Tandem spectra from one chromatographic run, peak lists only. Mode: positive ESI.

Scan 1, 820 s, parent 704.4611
309.1650	157
350.0231	339
366.2149	78
405.2621	289
406.2146	85
407.1632	183
408.1586	182
409.2001	117
425.0765	587
426.1295	98
477.1154	72
531.2662	63
563.4406	109
565.3619	64
577.2181	207
603.3059	73
655.4460	1000
656.4443	338
657.3814	103
683.5692	331
684.6087	156
685.6093	314
686.4931	290
686.7538	110
687.5389	138
698.4078	73
699.5073	118
701.5524	302

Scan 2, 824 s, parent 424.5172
296.2426	81
297.2502	26
350.2281	165
351.1765	30
360.2110	49
388.2662	20
396.2242	74
397.2828	21
406.2212	1000
407.2108	271
408.2230	20

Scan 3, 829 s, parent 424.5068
128.0757	26
296.2343	59
350.1749	142
351.2112	43
352.1953	28
360.1529	20
376.1827	22
378.2285	31
396.2557	57
404.2600	25
406.2073	1000
407.2199	225

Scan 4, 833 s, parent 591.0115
294.2231	267
295.2257	45
296.2227	139
297.2147	24
310.1989	44
312.2210	1000
313.2106	213
334.2982	27
338.2051	472
339.1471	83
546.5033	30
562.5430	28
563.5861	21
570.5900	28
572.5715	395
573.5804	192
574.5586	31

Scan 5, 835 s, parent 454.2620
278.0663	31
296.2185	120
312.3364	42
322.1543	39
323.2219	41
324.1673	1000
325.1786	205
338.1786	47
339.2128	29
350.1831	222
351.1958	49
352.1854	37
380.2767	98
381.2599	29
382.2099	135
383.1559	29
392.0654	104
392.2158	34
393.0257	59
396.2391	599
397.2110	118
408.1855	33
420.2113	30
422.2184	155
423.2335	42
434.2193	48
436.1958	155
437.1554	29

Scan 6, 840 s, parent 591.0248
294.1912	294
295.3207	51
296.2173	172
297.2755	79
306.1382	28
310.1889	55
312.2285	1000
313.1779	142
324.2468	35
334.1347	38
338.2213	500
339.1982	141
546.3976	25
562.4308	22
563.6204	45
570.3198	45
572.6343	372
573.5707	204
574.5104	27
588.2433	20

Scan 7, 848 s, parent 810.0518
345.0729	30
347.9910	27
398.9801	20
407.0842	24
425.1277	199
426.2139	32
443.0652	712
444.1469	145
451.1267	52
481.1071	20
499.1547	959
500.1625	285
501.2047	72
761.4916	1000
762.5115	504
763.4999	125
805.6078	22

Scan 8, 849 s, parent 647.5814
262.9501	114
263.9081	141
332.9826	138
350.2730	62
365.0529	83
368.2714	61
369.0843	86
378.9632	82
419.0143	617
419.9687	63
459.0148	62
463.1089	121
464.1587	63
473.1926	103
475.2120	78
481.0451	69
513.2173	766
514.1617	301
519.0742	73
520.1837	65
535.2506	101
601.2524	120
611.4604	78
616.3215	59
627.3782	101
628.4567	188
630.4200	134
645.4523	1000

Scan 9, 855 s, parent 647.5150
221.0442	75
223.0281	138
225.0980	51
235.0971	83
239.0542	79
240.9824	137
253.1458	57
255.0096	67
257.0378	59
258.9749	72
275.0897	75
279.0441	73
291.0530	79
331.1056	68
349.0748	390
367.0829	402
369.1025	67
385.1810	49
387.1686	65
389.1802	77
515.2814	68
522.3619	57
533.3207	55
611.4568	166
628.4484	59
629.4220	1000
630.4479	278
645.4702	915

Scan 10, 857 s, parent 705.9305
232.7407	21
283.0593	50
283.1948	32
303.1360	30
350.0087	58
351.1053	25
367.1679	20
377.1031	31
411.0844	20
425.0646	572
426.1193	86
445.0844	22
477.1404	28
563.2883	29
564.3148	25
577.2018	72
578.2989	23
625.2352	63
626.1053	22
657.4624	1000
658.3882	401
659.4324	116
680.6178	27
685.3875	23
687.5548	154
688.4372	75

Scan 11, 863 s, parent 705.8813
257.2055	208
283.0237	125
310.0773	140
349.9760	1000
397.9904	155
425.1375	820
448.0842	137
508.3727	171
525.1865	144
526.4490	284
544.2120	188
544.4072	446
563.3772	468
563.5721	144
564.3417	190
573.4111	275
577.2341	820
578.3176	292
624.2697	190
624.9773	223
635.4471	138
657.4715	603
658.5061	269
661.1000	184
685.5747	323
686.3065	138
687.5126	246
688.3594	151

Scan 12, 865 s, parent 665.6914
267.0525	96
296.1731	156
335.9883	128
337.0126	266
338.9907	123
340.2923	111
354.1337	110
367.0466	168
385.1657	129
410.2960	110
450.0631	238
491.2108	164
494.9975	129
523.3275	237
549.3354	125
550.1700	443
551.2540	655
552.2810	247
607.3235	1000
608.2684	437
629.4534	140
645.3890	143
646.4396	209
646.6672	114
647.3990	576
648.3947	226
663.3303	565
663.5150	244

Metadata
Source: Fungi
Instrument: amaZon X
Preparation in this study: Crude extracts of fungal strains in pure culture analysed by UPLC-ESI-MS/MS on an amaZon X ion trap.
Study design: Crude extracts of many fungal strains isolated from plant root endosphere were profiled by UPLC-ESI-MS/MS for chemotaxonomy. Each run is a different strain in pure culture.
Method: UPLC-ESI-MS/MS, amaZon X
Material: crude extract of pure fungal culture
Setting: root endosphere isolate
Title: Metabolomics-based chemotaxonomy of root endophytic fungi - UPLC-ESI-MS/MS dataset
